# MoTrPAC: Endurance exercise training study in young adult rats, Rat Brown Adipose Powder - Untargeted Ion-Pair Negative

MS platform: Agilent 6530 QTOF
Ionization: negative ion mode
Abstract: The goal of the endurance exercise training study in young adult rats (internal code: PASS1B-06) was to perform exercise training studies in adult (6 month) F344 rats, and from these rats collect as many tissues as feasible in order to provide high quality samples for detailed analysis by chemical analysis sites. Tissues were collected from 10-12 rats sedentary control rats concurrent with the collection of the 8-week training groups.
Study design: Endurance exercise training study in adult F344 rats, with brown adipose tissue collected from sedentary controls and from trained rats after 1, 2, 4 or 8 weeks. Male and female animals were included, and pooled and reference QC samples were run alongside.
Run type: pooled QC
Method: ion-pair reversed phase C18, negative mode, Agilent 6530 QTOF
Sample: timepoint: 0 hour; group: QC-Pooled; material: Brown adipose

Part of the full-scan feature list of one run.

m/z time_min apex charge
59.015 0.31 1.4e4 -
310.203 0.31 1.1e4 1
980.017 0.83 2.9e5 1
982.991 0.83 4.5e4 -
1037.930 0.83 4.1e4 1
955.972 0.83 1.7e4 -
116.929 0.94 1.0e4 -
441.012 0.98 1.2e4 -
201.023 0.99 5.9e4 -
620.987 0.99 1.6e4 -
1188.938 1.01 8.8e3 -
682.989 1.04 3.3e4 -
764.995 1.04 2.4e4 -
585.007 1.04 2.4e4 -
740.997 1.04 2.4e4 -
666.018 1.04 1.7e4 -
405.019 1.04 1.1e4 -
840.977 1.04 9.4e3 -
156.997 1.08 5.3e4 -
141.022 1.09 2.6e5 1
861.085 1.13 2.4e4 -
1025.094 1.13 9.2e3 -
146.082 1.19 2.5e4 -
145.062 1.21 7.8e4 -
285.113 1.21 3.6e4 -
316.117 1.21 2.8e4 -
104.036 1.21 1.8e4 -
214.049 1.21 1.7e4 -
242.080 1.21 1.5e4 -
542.215 1.21 1.5e4 -
179.056 1.21 1.4e4 -
477.222 1.21 1.1e4 -
131.046 1.21 1.0e4 -
410.127 1.23 1.1e5 1
381.110 1.23 1.0e5 1
660.157 1.23 5.8e4 1
917.259 1.23 1.9e4 1
1042.274 1.23 1.7e4 -
402.165 1.23 1.5e4 -
1167.287 1.23 1.3e4 -
